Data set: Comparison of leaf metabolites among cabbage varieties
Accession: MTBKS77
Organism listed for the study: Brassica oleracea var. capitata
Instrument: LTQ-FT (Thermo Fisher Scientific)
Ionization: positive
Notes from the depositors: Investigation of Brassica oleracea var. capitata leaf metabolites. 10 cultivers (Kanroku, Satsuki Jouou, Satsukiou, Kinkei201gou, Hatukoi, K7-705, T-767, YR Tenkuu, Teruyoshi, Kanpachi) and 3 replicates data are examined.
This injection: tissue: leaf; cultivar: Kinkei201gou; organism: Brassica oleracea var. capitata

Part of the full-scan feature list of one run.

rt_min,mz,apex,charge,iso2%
15.65,810.398,4.0e4,-,-
15.71,382.029,1.7e4,-,-
15.71,1118.645,1.3e4,1,-
15.71,377.032,1.2e4,-,-
15.80,236.184,4.9e4,-,-
15.80,381.035,2.4e4,-,-
15.80,470.356,2.1e4,-,-
15.80,811.440,8.0e3,-,-
15.86,382.029,1.8e4,-,-
15.86,1121.730,9.5e3,-,-
15.86,819.414,6.9e3,-,-
15.90,359.751,9.4e3,-,-
15.90,142.097,8.1e3,-,-
15.93,378.039,3.6e4,-,-
15.93,541.281,1.7e4,-,-
15.93,380.038,9.4e3,-,-
15.93,818.396,6.6e3,2,-
15.96,382.029,1.8e4,-,-
15.96,198.185,1.0e4,-,-
15.96,1104.704,6.5e3,-,-
16.01,834.408,8.4e3,-,-
16.04,359.746,8.1e3,-,-
16.04,199.030,8.1e3,-,-
16.04,810.954,7.1e3,-,-
16.08,657.264,7.3e3,-,-
16.11,551.351,2.4e4,-,-
16.11,308.000,9.4e3,-,-
16.15,380.041,9.0e3,-,-
16.18,381.035,2.1e4,-,-
16.18,224.185,1.6e4,-,-
16.18,294.264,1.6e4,-,-
16.18,610.273,1.5e4,-,-
16.23,811.902,8.8e3,-,-
16.23,1148.759,6.8e3,-,-
16.26,342.176,3.8e4,-,-
16.30,1120.727,3.2e4,-,-
16.30,818.913,1.5e4,-,-
16.33,379.029,8.4e3,-,-
16.36,540.946,3.4e4,-,-
16.36,610.295,8.3e3,-,-
16.36,378.017,6.7e3,-,-
16.40,266.232,3.9e4,-,-
16.40,470.357,1.8e4,-,-
16.40,198.185,1.3e4,-,-
16.40,195.087,7.7e3,-,-
16.45,1124.680,2.5e4,1,-
16.45,551.351,2.5e4,-,-
16.45,1118.764,8.0e3,1,-
16.57,834.908,1.0e4,-,-
16.57,355.086,9.4e3,-,-
16.57,812.419,9.3e3,-,-
16.60,733.155,2.9e4,-,-
16.60,372.126,1.9e4,-,-
16.60,372.120,1.3e4,-,-
16.60,309.997,9.8e3,-,-
16.63,963.376,4.6e4,1,-
16.63,709.197,4.0e4,-,-
16.63,987.462,3.7e4,2,-
16.63,1087.249,2.4e4,-,-
16.63,308.000,1.5e4,-,-
16.63,355.114,1.5e4,-,-
16.63,380.037,1.3e4,-,-
16.68,443.076,1.1e4,-,-
16.68,223.464,9.0e3,-,-
16.68,1101.735,7.5e3,-,-
16.71,811.919,3.0e4,-,-
16.71,380.022,1.6e4,-,-
16.77,641.270,1.1e4,-,-
16.77,142.097,7.6e3,-,-
16.77,834.407,7.0e3,-,-
16.77,1102.624,6.8e3,-,-
16.81,1146.752,2.3e4,-,-
16.84,359.749,1.0e4,-,-
16.84,359.754,7.6e3,-,-
16.89,266.232,4.0e4,-,-
16.92,469.353,4.3e4,1,-
16.92,1139.650,8.0e3,-,-
16.92,1121.729,7.3e3,-,-
16.92,613.211,7.1e3,-,-
16.92,610.305,6.3e3,-,-
16.96,381.035,2.6e4,-,-
16.96,269.809,8.4e3,-,-
16.99,300.201,4.3e4,-,-
16.99,1147.756,1.5e4,-,-
16.99,1118.765,7.2e3,-,-
17.02,541.281,1.4e4,-,-
17.02,626.279,6.7e3,-,-
17.05,382.029,1.7e4,-,-
17.05,811.902,9.5e3,-,-
17.05,142.097,6.9e3,-,-
17.09,540.593,7.0e3,-,-
17.13,246.119,3.6e4,-,-
17.13,224.186,1.5e4,-,-
17.13,1119.797,7.2e3,-,-
17.16,1118.245,5.2e4,-,-
17.16,573.201,4.1e4,-,-
17.16,1034.445,3.9e4,-,-
17.16,670.156,2.9e4,-,-
17.16,142.097,8.5e3,-,-
17.19,1495.826,1.4e4,-,-
17.22,1103.702,3.7e4,1,-
17.22,544.014,3.6e4,-,-
17.22,897.130,3.4e4,-,-
17.22,817.156,3.3e4,-,-
17.22,817.130,3.3e4,1,-
17.22,555.053,3.1e4,-,-
17.22,249.206,1.9e4,-,-
17.22,957.109,1.5e4,-,-
17.22,914.104,1.5e4,-,-
17.22,380.037,1.2e4,-,-
17.22,324.207,1.2e4,-,-
17.22,1102.622,8.0e3,-,-
17.22,1101.766,7.0e3,-,-
17.25,1057.342,4.4e4,1,-
17.25,1034.947,3.4e4,2,-
17.25,449.055,1.4e4,-,-
17.29,382.029,1.6e4,-,-
17.29,142.097,8.6e3,-,-
17.32,224.185,1.5e4,-,-
17.32,610.296,7.6e3,-,-
17.37,469.353,3.5e4,-,-
17.37,1118.764,8.2e3,-,-
17.40,811.877,6.3e3,-,-
17.44,818.396,6.7e3,-,-
17.47,391.284,1.2e4,-,-
17.47,379.029,9.8e3,-,-
17.47,378.017,7.0e3,-,-
17.50,607.264,1.1e4,-,-
17.54,266.232,4.1e4,1,-
17.54,382.029,2.2e4,-,-
17.54,536.197,2.2e4,-,-
17.54,549.181,1.6e4,-,-
17.54,236.180,9.8e3,-,-
17.54,142.097,9.5e3,-,-
17.59,381.035,2.2e4,-,-
17.59,224.186,1.8e4,-,-
17.59,308.000,1.3e4,-,-
17.59,380.040,9.0e3,-,-
17.62,236.184,5.3e4,-,-
17.62,540.946,3.5e4,-,-
17.62,199.029,1.3e4,-,-
17.65,812.416,9.5e3,-,-
17.65,309.997,8.8e3,-,-
17.72,935.245,3.8e4,-,-
17.72,609.234,7.4e3,-,-
17.72,377.047,6.3e3,-,-
17.75,378.039,3.6e4,-,-
17.75,876.259,1.7e4,-,-
17.75,252.217,6.7e3,-,-
17.80,198.185,1.3e4,-,-
17.80,612.289,8.4e3,-,-
17.80,819.415,8.0e3,-,-
17.84,1147.756,2.0e4,1,-
17.84,811.902,1.0e4,-,-
17.84,611.277,6.5e3,-,-
17.87,1081.303,2.1e4,-,-
17.90,223.466,8.5e3,-,-
17.94,531.170,1.6e4,-,-
17.94,199.029,1.6e4,-,-
17.94,224.185,1.5e4,-,-
17.94,549.181,1.3e4,-,-
17.94,1101.736,7.0e3,-,-
17.94,611.263,6.9e3,-,-
17.94,266.228,6.5e3,-,-
17.97,610.274,1.7e4,-,-
17.97,294.263,1.2e4,-,-
17.97,493.116,8.4e3,-,-
18.02,551.351,2.5e4,-,-
18.02,381.035,2.3e4,-,-
18.05,195.088,9.3e3,-,-
18.05,811.876,6.3e3,-,-
18.09,1146.752,2.5e4,-,-
18.09,1140.653,8.0e3,-,-
18.12,469.353,4.5e4,-,-
18.12,391.284,1.2e4,-,-
18.23,386.047,2.6e4,-,-
18.23,386.041,2.0e4,-,-
18.29,470.356,2.1e4,-,-
18.29,1495.820,1.3e4,-,-
18.29,294.263,9.6e3,-,-
18.29,1123.599,6.9e3,-,-
18.33,406.164,3.9e4,-,-
18.33,612.289,7.9e3,-,-
18.36,339.104,3.9e4,-,-
18.36,339.100,3.0e4,-,-
18.36,355.094,2.0e4,-,-
18.36,495.114,1.4e4,-,-
18.36,640.286,9.4e3,-,-
18.38,355.099,2.7e4,-,-
18.38,381.035,2.4e4,-,-
18.38,493.117,1.1e4,-,-
18.38,377.047,7.0e3,-,-
18.49,406.164,4.6e4,-,-
18.49,876.259,4.1e4,-,-
18.49,613.211,8.9e3,-,-
18.52,818.914,1.6e4,-,-
18.52,199.029,1.5e4,-,-
18.55,381.035,2.3e4,-,-
18.55,810.938,1.5e4,-,-
18.55,657.265,7.4e3,-,-
18.55,239.211,7.4e3,-,-
18.58,387.128,3.3e4,-,-
18.58,388.254,2.8e4,-,-
18.58,382.029,1.8e4,-,-
18.58,223.469,8.0e3,-,-
18.61,1101.764,7.7e3,-,-
18.64,472.202,2.8e4,-,-
18.64,1121.729,1.4e4,-,-
18.69,1087.352,5.0e4,1,-
18.69,324.207,1.3e4,-,-
18.69,308.000,1.3e4,-,-
18.69,501.060,1.2e4,-,-
18.69,198.185,1.0e4,-,-
18.69,1101.736,7.8e3,-,-
18.72,549.042,1.9e4,-,-
18.72,1049.451,1.8e4,2,-
18.72,1102.623,9.1e3,-,-
18.79,142.097,1.0e4,-,-
18.82,224.185,1.6e4,-,-
18.82,379.029,9.9e3,-,-
18.82,811.880,6.6e3,-,-
18.85,382.029,1.9e4,-,-
18.85,198.185,9.6e3,-,-
18.85,610.305,9.0e3,-,-
18.85,811.439,6.6e3,-,-
18.94,369.114,2.6e4,-,-
18.94,381.035,2.5e4,-,-
18.94,551.351,2.3e4,-,-
18.94,387.118,1.3e4,-,-
18.94,610.296,1.1e4,-,-
18.97,294.264,1.3e4,-,-
18.97,142.097,7.9e3,-,-
18.97,810.954,6.7e3,-,-
19.03,266.232,4.1e4,-,-
19.07,249.206,1.6e4,-,-
19.07,810.453,8.2e3,-,-
19.12,382.029,2.2e4,-,-
19.12,224.185,1.2e4,-,-
19.12,380.040,7.7e3,-,-
19.12,613.210,6.6e3,-,-
19.15,332.164,1.4e4,-,-
19.21,469.348,6.2e3,-,-
19.28,610.274,1.7e4,-,-
19.33,387.128,1.9e4,-,-
19.33,224.185,1.3e4,-,-
19.36,404.150,4.3e4,-,-
19.36,556.115,3.1e4,-,-
19.36,995.401,2.5e4,-,-
19.36,1003.477,1.1e4,2,-
19.43,381.035,2.6e4,-,-
19.43,308.000,1.3e4,-,-
19.43,1124.601,7.3e3,-,-
19.46,469.353,4.9e4,-,-
19.46,387.191,4.8e4,-,-
19.46,249.206,1.8e4,-,-
19.49,199.029,1.0e4,-,-
19.58,224.185,1.3e4,-,-
19.58,391.284,1.0e4,-,-
19.58,294.264,9.4e3,-,-
19.58,142.097,9.3e3,-,-
19.61,834.909,9.6e3,-,-
19.61,626.278,7.7e3,-,-
19.64,382.029,1.7e4,-,-
19.67,223.473,8.1e3,-,-
19.67,611.263,7.4e3,-,-
19.70,376.042,3.5e4,1,-
19.73,224.185,1.6e4,-,-
19.73,322.091,1.6e4,-,-
19.73,198.185,1.2e4,-,-
19.73,1118.764,8.4e3,-,-
19.78,469.353,5.0e4,1,-
19.82,380.022,1.8e4,-,-
19.82,657.265,7.3e3,-,-
19.85,322.092,4.0e4,-,-
19.85,811.401,2.2e4,-,-
19.85,339.118,2.2e4,-,-
19.85,930.365,2.0e4,1,-
19.85,294.263,1.0e4,-,-
19.88,627.155,4.9e4,-,-
19.88,382.029,2.2e4,-,-
19.88,224.185,1.6e4,-,-
19.88,308.000,1.4e4,-,-
19.88,612.288,1.1e4,-,-
19.92,556.105,3.4e4,-,-
19.92,381.035,2.6e4,-,-
20.03,249.206,1.6e4,-,-
20.06,308.000,1.1e4,-,-
20.06,819.416,8.0e3,-,-
20.10,541.281,1.7e4,-,-
20.10,224.185,1.6e4,-,-
20.10,309.997,1.3e4,-,-
20.10,812.419,1.2e4,-,-
20.10,378.017,6.3e3,-,-
20.13,391.284,9.4e3,-,-
20.13,266.227,8.9e3,-,-
20.13,195.087,8.5e3,-,-
20.16,142.097,8.3e3,-,-
20.21,249.206,1.6e4,-,-
20.21,640.286,1.1e4,-,-
20.25,376.021,6.5e3,-,-
20.25,727.362,6.5e3,-,-
20.28,236.184,5.1e4,-,-
20.32,235.173,7.6e3,-,-
20.35,324.207,7.8e3,-,-
20.38,834.406,9.2e3,-,-
20.38,294.263,7.8e3,-,-
20.43,369.117,3.8e4,-,-
20.43,772.227,1.5e4,-,-
20.43,1119.767,6.7e3,-,-
20.46,308.000,1.4e4,-,-
20.50,251.083,3.9e4,-,-
20.50,251.081,2.0e4,-,-
20.50,380.037,1.5e4,-,-
20.50,199.029,1.2e4,-,-
20.50,377.046,9.1e3,-,-
20.50,810.955,9.1e3,-,-
20.53,381.035,2.6e4,1,-
20.53,551.852,1.5e4,-,-
20.53,198.185,1.3e4,-,-
20.53,294.263,1.2e4,-,-
20.56,1102.737,6.9e3,-,-
20.59,540.946,4.1e4,-,-
20.64,654.260,4.2e4,-,-
20.64,475.181,2.3e4,-,-
20.64,438.136,2.0e4,-,-
20.64,811.877,9.9e3,-,-
20.68,381.035,2.5e4,-,-
20.68,223.466,8.8e3,-,-
20.68,609.234,7.2e3,-,-
20.71,235.176,4.7e4,-,-
20.71,249.206,1.5e4,-,-
20.71,811.901,9.8e3,-,-
20.74,369.118,1.2e4,-,-
20.77,266.232,4.5e4,1,-
20.77,382.029,1.9e4,-,-
20.77,224.185,1.6e4,-,-
20.77,834.406,8.0e3,-,-
20.80,224.185,1.6e4,-,-
20.80,308.000,1.3e4,-,-
20.84,378.039,3.9e4,-,-
20.84,541.280,1.6e4,-,-
20.84,249.206,1.4e4,-,-
20.84,819.413,9.0e3,-,-
20.84,810.453,8.5e3,-,-
20.89,539.620,1.3e4,-,-
20.89,834.908,1.0e4,-,-
20.95,308.111,3.0e4,-,-
20.95,610.273,1.8e4,-,-
20.95,611.214,7.4e3,-,-
20.98,381.035,2.9e4,1,-
21.01,325.139,4.5e4,-,-
21.01,473.201,2.7e4,-,-
21.01,916.386,2.2e4,-,-
21.01,308.106,1.2e4,-,-
21.04,490.228,1.3e4,-,-
21.04,294.264,9.7e3,-,-
21.07,1123.601,6.3e3,-,-
21.11,1110.365,4.6e4,-,-
21.11,202.088,2.9e4,-,-
21.11,818.914,2.1e4,-,-
21.11,1140.654,1.3e4,-,-
21.15,202.089,4.3e4,-,-
21.15,224.185,1.7e4,-,-
21.15,819.416,9.6e3,-,-
21.15,613.211,8.1e3,-,-
21.18,541.280,1.8e4,-,-
21.18,369.118,1.8e4,-,-
21.18,223.471,8.4e3,-,-
21.18,579.269,8.0e3,-,-
21.24,1119.649,1.2e4,-,-
21.24,142.097,1.0e4,-,-
21.24,540.592,8.2e3,-,-
21.27,199.029,1.1e4,-,-
21.27,267.236,8.9e3,-,-
21.31,624.268,2.3e4,-,-
21.39,726.359,2.3e4,-,-
21.39,469.347,7.4e3,-,-
21.39,223.473,6.5e3,-,-
21.42,381.035,2.5e4,-,-
21.42,199.029,9.8e3,-,-
21.42,626.278,7.2e3,-,-
21.45,1102.624,9.2e3,-,-
21.45,834.407,8.2e3,-,-
21.45,1119.769,6.7e3,-,-
21.49,380.037,1.2e4,-,-
21.57,382.029,1.7e4,-,-
21.57,377.032,1.3e4,-,-
21.57,819.415,8.0e3,-,-
21.60,379.034,1.2e4,-,-
21.60,640.286,9.7e3,-,-
21.60,611.264,6.4e3,-,-
21.67,308.000,1.1e4,-,-
21.70,142.097,1.2e4,-,-
21.70,811.876,9.6e3,-,-
21.70,1101.737,6.7e3,-,-
21.70,626.279,6.3e3,-,-
21.73,381.035,2.6e4,-,-
21.73,249.206,1.5e4,-,-
21.73,812.420,1.3e4,-,-
21.79,609.269,4.8e4,-,-
